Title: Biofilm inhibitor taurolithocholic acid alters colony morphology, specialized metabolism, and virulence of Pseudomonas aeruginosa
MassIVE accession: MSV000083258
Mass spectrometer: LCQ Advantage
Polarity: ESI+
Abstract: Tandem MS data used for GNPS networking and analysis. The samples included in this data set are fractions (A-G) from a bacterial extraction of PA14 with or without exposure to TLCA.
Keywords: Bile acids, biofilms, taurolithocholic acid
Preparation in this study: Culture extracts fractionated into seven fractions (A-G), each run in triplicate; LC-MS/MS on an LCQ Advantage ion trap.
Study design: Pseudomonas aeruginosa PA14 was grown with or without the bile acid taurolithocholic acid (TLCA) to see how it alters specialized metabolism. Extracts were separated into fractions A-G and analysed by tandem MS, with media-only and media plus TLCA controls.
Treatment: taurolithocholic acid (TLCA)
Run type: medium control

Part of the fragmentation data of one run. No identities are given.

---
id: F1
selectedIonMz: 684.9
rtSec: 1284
mz: [284.6, 354.8, 355.7, 357.7, 358.5, 359.4, 370.9, 372.7, 373.7, 386.4, 387.6, 428.7, 429.8, 444.5, 460.4, 461.7, 650.8, 666.5, 684.8]
intensity: [32, 132, 55, 34, 207, 78, 27, 37, 21, 43, 27, 999, 449, 29, 82, 24, 28, 59, 22]

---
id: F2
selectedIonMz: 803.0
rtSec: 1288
mz: [394.8, 412.0, 413.0, 428.3, 461.0, 573.1, 674.9, 690.6, 718.0, 759.8, 766.9, 769.9, 785.3, 802.7]
intensity: [124, 416, 972, 215, 272, 552, 708, 999, 361, 772, 310, 373, 106, 389]

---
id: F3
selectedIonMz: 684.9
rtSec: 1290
mz: [298.6, 354.9, 355.9, 358.5, 359.4, 372.6, 387.4, 428.8, 429.8, 444.5, 446.0, 460.7, 461.6, 666.7, 684.7]
intensity: [30, 103, 59, 188, 100, 70, 28, 999, 419, 20, 22, 111, 39, 33, 32]

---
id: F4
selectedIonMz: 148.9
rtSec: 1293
mz: [85.7, 100.6, 103.7, 104.8, 116.7, 120.7, 121.8, 129.6, 130.3, 131.5, 134.4, 148.8]
intensity: [80, 49, 42, 22, 54, 38, 25, 67, 73, 45, 27, 999]

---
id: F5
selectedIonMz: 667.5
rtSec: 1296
mz: [262.9, 277.7, 538.0, 637.0, 649.1]
intensity: [474, 467, 697, 254, 999]

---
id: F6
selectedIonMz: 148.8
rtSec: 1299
mz: [57.8, 102.9, 116.3, 119.8, 120.8, 129.8, 130.7, 133.6, 134.5, 148.9]
intensity: [66, 11, 73, 11, 38, 56, 67, 15, 37, 999]

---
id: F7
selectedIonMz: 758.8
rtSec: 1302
mz: [265.0, 266.8, 268.6, 280.9, 282.2, 296.6, 297.5, 298.5, 299.5, 312.3, 313.7, 325.1, 342.1, 354.7, 358.5, 359.4, 372.3, 386.7, 414.9, 428.7, 429.9, 460.3, 502.1, 502.7, 503.7, 518.6, 535.0, 686.3, 740.5]
intensity: [42, 33, 29, 113, 76, 27, 26, 805, 174, 251, 48, 31, 39, 79, 173, 44, 55, 38, 60, 450, 106, 35, 62, 999, 270, 24, 43, 32, 105]

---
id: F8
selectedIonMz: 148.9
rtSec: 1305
mz: [72.8, 100.1, 105.0, 106.8, 116.5, 119.7, 122.7, 131.2, 133.8, 134.4, 140.1, 148.8]
intensity: [25, 19, 22, 37, 54, 16, 37, 108, 16, 11, 21, 999]

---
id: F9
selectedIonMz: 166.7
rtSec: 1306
mz: [73.5, 106.8, 108.4, 119.8, 120.8, 134.7, 138.8, 148.7, 152.3, 164.9, 166.8]
intensity: [34, 21, 50, 243, 93, 84, 85, 488, 50, 19, 999]

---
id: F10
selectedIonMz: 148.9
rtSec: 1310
mz: [86.3, 100.5, 103.7, 105.0, 116.4, 122.8, 130.5, 146.5, 148.8]
intensity: [17, 29, 10, 14, 71, 39, 55, 14, 999]

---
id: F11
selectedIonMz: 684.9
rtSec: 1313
mz: [354.8, 355.7, 358.4, 359.4, 373.5, 428.8, 429.8, 444.6, 460.3, 461.3, 683.2, 685.0]
intensity: [81, 20, 104, 43, 30, 999, 337, 23, 92, 42, 34, 33]

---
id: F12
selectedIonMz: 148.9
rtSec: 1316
mz: [90.6, 104.9, 106.6, 115.7, 116.6, 130.4, 132.7, 134.8, 148.8]
intensity: [12, 39, 47, 77, 96, 30, 19, 42, 999]

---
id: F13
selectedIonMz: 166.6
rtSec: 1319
mz: [119.8, 120.9, 122.7, 134.6, 138.8, 143.0, 148.7, 149.8, 166.8]
intensity: [209, 103, 43, 40, 129, 11, 339, 43, 999]

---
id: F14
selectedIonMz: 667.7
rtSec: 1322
mz: [334.9, 400.5, 485.1, 580.7, 606.8, 667.7]
intensity: [296, 999, 781, 336, 350, 130]

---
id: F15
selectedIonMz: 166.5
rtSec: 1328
mz: [94.9, 110.8, 119.9, 120.9, 134.1, 137.4, 138.9, 147.9, 148.7, 149.6, 166.8]
intensity: [22, 44, 304, 235, 66, 58, 26, 76, 534, 78, 999]

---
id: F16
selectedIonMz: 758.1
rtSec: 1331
mz: [266.7, 280.8, 282.6, 284.6, 296.8, 298.4, 312.6, 325.1, 342.0, 354.7, 358.5, 372.4, 414.8, 428.6, 460.2, 501.1, 502.7, 518.5, 530.0, 534.2, 711.7, 739.0, 740.4, 757.9]
intensity: [97, 124, 94, 51, 95, 869, 181, 53, 34, 76, 314, 60, 79, 312, 34, 22, 999, 30, 33, 35, 29, 26, 36, 139]

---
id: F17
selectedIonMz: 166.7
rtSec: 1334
mz: [83.9, 108.7, 119.8, 120.8, 122.8, 124.7, 134.6, 138.5, 148.7, 151.3, 152.3, 165.0, 166.8]
intensity: [39, 49, 262, 158, 48, 33, 39, 67, 460, 32, 53, 31, 999]

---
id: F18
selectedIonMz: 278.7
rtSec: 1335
mz: [100.6, 109.6, 122.8, 124.9, 138.9, 148.8, 162.9, 164.6, 166.6, 169.0, 180.4, 192.7, 195.6, 197.4, 203.4, 204.4, 216.5, 222.6, 230.0, 234.1, 246.4, 249.7, 259.9, 260.7, 261.4, 263.6, 278.8]
intensity: [25, 20, 57, 54, 42, 241, 20, 36, 409, 82, 71, 30, 43, 48, 39, 999, 71, 31, 33, 76, 106, 62, 98, 115, 32, 28, 432]

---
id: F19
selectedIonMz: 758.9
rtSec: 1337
mz: [238.6, 266.8, 280.8, 281.9, 282.6, 297.0, 298.5, 299.6, 311.9, 312.5, 313.3, 342.2, 343.7, 354.9, 356.5, 358.5, 359.6, 372.3, 373.8, 386.8, 404.3, 414.6, 415.8, 428.8, 429.7, 446.0, 458.9, 460.4, 464.5, 502.7, 503.7, 533.3, 534.5, 740.5, 757.2, 758.7]
intensity: [31, 167, 104, 59, 84, 70, 999, 162, 70, 173, 58, 39, 26, 75, 25, 263, 63, 35, 29, 46, 26, 28, 59, 569, 208, 51, 25, 52, 23, 960, 275, 28, 45, 93, 130, 28]

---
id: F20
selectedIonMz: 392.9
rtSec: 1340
mz: [112.6, 113.6, 148.9, 149.8, 150.7, 163.0, 163.8, 166.7, 167.7, 180.6, 259.3, 260.6, 261.5, 262.5, 278.7, 279.7, 280.7]
intensity: [34, 39, 611, 320, 28, 28, 25, 359, 183, 22, 40, 447, 294, 40, 399, 999, 105]

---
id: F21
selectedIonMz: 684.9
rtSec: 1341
mz: [342.1, 354.8, 356.6, 357.9, 358.6, 359.5, 372.4, 428.8, 429.8, 460.0, 460.8, 651.5, 666.4, 682.9, 685.0]
intensity: [21, 103, 26, 58, 121, 65, 65, 999, 419, 26, 53, 26, 27, 40, 39]

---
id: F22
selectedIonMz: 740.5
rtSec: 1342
mz: [351.9, 358.5, 378.8, 581.8, 591.0, 623.6, 722.1, 740.2]
intensity: [329, 246, 132, 999, 206, 240, 22, 158]

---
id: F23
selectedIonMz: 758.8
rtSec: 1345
mz: [266.7, 280.8, 282.4, 284.3, 294.9, 296.5, 298.4, 299.6, 312.4, 313.5, 344.7, 354.9, 357.3, 358.4, 359.5, 372.5, 373.5, 414.8, 428.8, 429.7, 460.4, 502.7, 503.8, 534.6, 740.6, 759.0]
intensity: [104, 133, 73, 27, 32, 37, 999, 183, 179, 29, 33, 31, 33, 111, 74, 24, 24, 65, 429, 62, 52, 689, 160, 42, 46, 28]

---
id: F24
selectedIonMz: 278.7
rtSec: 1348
mz: [120.8, 148.7, 162.9, 166.6, 176.6, 196.9, 198.3, 203.9, 204.5, 231.6, 259.9, 260.8, 261.9, 278.9]
intensity: [34, 284, 23, 195, 29, 22, 37, 34, 999, 29, 53, 127, 46, 134]

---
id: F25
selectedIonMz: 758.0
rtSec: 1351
mz: [266.0, 266.7, 281.0, 282.4, 284.7, 296.8, 297.7, 298.5, 312.4, 316.5, 329.6, 341.8, 354.5, 356.4, 358.5, 372.6, 374.7, 414.8, 428.7, 433.3, 445.1, 446.1, 460.2, 502.6, 757.6]
intensity: [44, 112, 100, 50, 51, 37, 267, 999, 222, 42, 37, 24, 97, 45, 312, 117, 35, 113, 389, 27, 28, 49, 23, 845, 35]

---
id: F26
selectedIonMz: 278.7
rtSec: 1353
mz: [134.9, 148.8, 166.6, 180.7, 200.9, 202.7, 204.5, 207.5, 214.7, 220.9, 232.1, 249.7, 250.7, 260.9, 261.8, 278.8]
intensity: [21, 424, 405, 29, 42, 36, 999, 25, 32, 56, 38, 20, 37, 134, 23, 102]

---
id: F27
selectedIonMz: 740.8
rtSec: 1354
mz: [358.9, 398.1, 582.0, 593.4, 659.5, 680.9, 740.9]
intensity: [465, 116, 384, 146, 322, 188, 999]

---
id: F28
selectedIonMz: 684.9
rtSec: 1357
mz: [269.0, 298.6, 354.9, 358.4, 359.4, 370.8, 372.3, 390.4, 428.2, 428.8, 429.8, 444.6, 460.5, 461.4, 666.6, 683.0, 684.7]
intensity: [30, 24, 104, 162, 59, 29, 53, 21, 75, 999, 350, 58, 104, 39, 24, 28, 31]

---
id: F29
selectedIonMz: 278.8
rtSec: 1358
mz: [111.9, 144.5, 148.9, 150.5, 162.7, 166.5, 180.6, 202.8, 204.4, 216.6, 249.5, 259.6, 260.7, 266.2, 278.9]
intensity: [31, 29, 96, 21, 43, 197, 37, 31, 999, 37, 26, 40, 170, 46, 89]

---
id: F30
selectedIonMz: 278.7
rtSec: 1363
mz: [122.9, 132.6, 148.8, 162.8, 166.6, 204.5, 207.0, 209.7, 222.6, 236.5, 242.9, 246.4, 260.8, 278.7]
intensity: [37, 51, 338, 54, 368, 999, 62, 65, 25, 23, 76, 29, 160, 196]

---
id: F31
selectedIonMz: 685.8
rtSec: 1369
mz: [294.7, 298.5, 299.4, 354.7, 355.8, 358.2, 358.8, 359.6, 360.5, 372.9, 373.6, 374.6, 387.5, 428.8, 429.8, 430.8, 445.1, 445.9, 460.5, 461.3, 462.0, 462.8, 651.6]
intensity: [23, 43, 27, 59, 86, 75, 129, 75, 58, 23, 48, 23, 45, 626, 999, 144, 23, 35, 63, 37, 29, 43, 21]

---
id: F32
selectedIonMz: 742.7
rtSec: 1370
mz: [353.5, 537.6, 611.5, 678.5]
intensity: [576, 999, 99, 386]

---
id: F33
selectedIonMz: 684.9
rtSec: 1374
mz: [266.6, 268.6, 298.5, 312.6, 343.2, 354.8, 355.8, 358.6, 359.5, 370.4, 372.7, 373.5, 386.3, 387.6, 428.8, 429.8, 444.6, 460.5, 666.7, 684.5]
intensity: [25, 27, 25, 23, 22, 59, 47, 129, 68, 39, 26, 33, 29, 24, 999, 279, 20, 108, 41, 25]

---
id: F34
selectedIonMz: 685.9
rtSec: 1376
mz: [238.3, 284.6, 299.8, 312.3, 354.9, 355.9, 356.8, 358.5, 359.5, 360.5, 371.1, 372.5, 373.5, 374.4, 386.3, 388.4, 428.8, 429.8, 430.8, 445.7, 448.3, 460.3, 461.4, 462.4, 667.5, 684.1, 685.8]
intensity: [27, 63, 29, 25, 78, 113, 40, 202, 116, 93, 29, 64, 69, 38, 26, 25, 907, 999, 524, 27, 26, 71, 92, 31, 57, 53, 71]

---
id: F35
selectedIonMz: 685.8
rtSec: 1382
mz: [238.2, 284.6, 286.4, 297.8, 327.2, 354.8, 355.8, 356.7, 358.2, 359.3, 360.2, 370.8, 371.8, 372.7, 373.6, 391.7, 428.8, 429.8, 430.8, 444.7, 445.8, 460.4, 461.4, 667.6, 668.5, 683.8, 686.0]
intensity: [27, 46, 27, 21, 21, 163, 77, 24, 212, 101, 141, 24, 31, 36, 29, 22, 814, 999, 493, 53, 48, 79, 103, 53, 34, 28, 50]

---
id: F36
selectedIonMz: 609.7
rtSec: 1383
mz: [221.1, 238.1, 266.7, 268.8, 284.7, 298.4, 311.6, 312.4, 354.7, 372.4, 386.2, 414.7, 506.6, 592.4]
intensity: [22, 85, 105, 43, 61, 138, 22, 86, 999, 99, 289, 28, 80, 86]

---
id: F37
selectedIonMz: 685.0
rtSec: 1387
mz: [224.9, 284.5, 354.8, 355.7, 358.5, 359.6, 371.9, 372.6, 373.5, 386.7, 428.0, 428.8, 429.8, 444.7, 460.7, 461.6, 684.8]
intensity: [20, 31, 134, 49, 222, 105, 26, 37, 33, 27, 28, 999, 500, 57, 60, 68, 82]

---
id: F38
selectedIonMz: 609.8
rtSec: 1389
mz: [223.1, 237.5, 238.5, 252.5, 266.8, 284.6, 298.6, 312.4, 314.6, 316.1, 354.7, 370.1, 386.2, 386.8, 576.3]
intensity: [76, 46, 44, 34, 50, 31, 150, 95, 26, 29, 999, 24, 65, 33, 63]

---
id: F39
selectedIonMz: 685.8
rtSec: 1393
mz: [298.4, 354.7, 355.8, 356.9, 358.4, 359.5, 360.5, 372.4, 374.3, 386.5, 389.9, 428.8, 429.8, 430.8, 444.9, 446.0, 460.5, 461.5, 667.6, 684.2, 685.8]
intensity: [27, 102, 91, 24, 171, 118, 44, 44, 23, 39, 32, 736, 999, 177, 26, 42, 48, 125, 54, 96, 59]

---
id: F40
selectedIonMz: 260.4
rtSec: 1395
mz: [85.6, 128.6, 135.4, 136.0, 140.7, 146.8, 164.7, 166.2, 171.7, 182.6, 185.0, 189.7, 196.4, 200.7, 212.2, 214.5, 218.1, 224.5, 232.0, 232.7, 242.1, 242.7, 260.0]
intensity: [26, 27, 135, 104, 32, 125, 35, 30, 34, 143, 67, 27, 116, 35, 45, 31, 62, 58, 21, 243, 276, 999, 770]
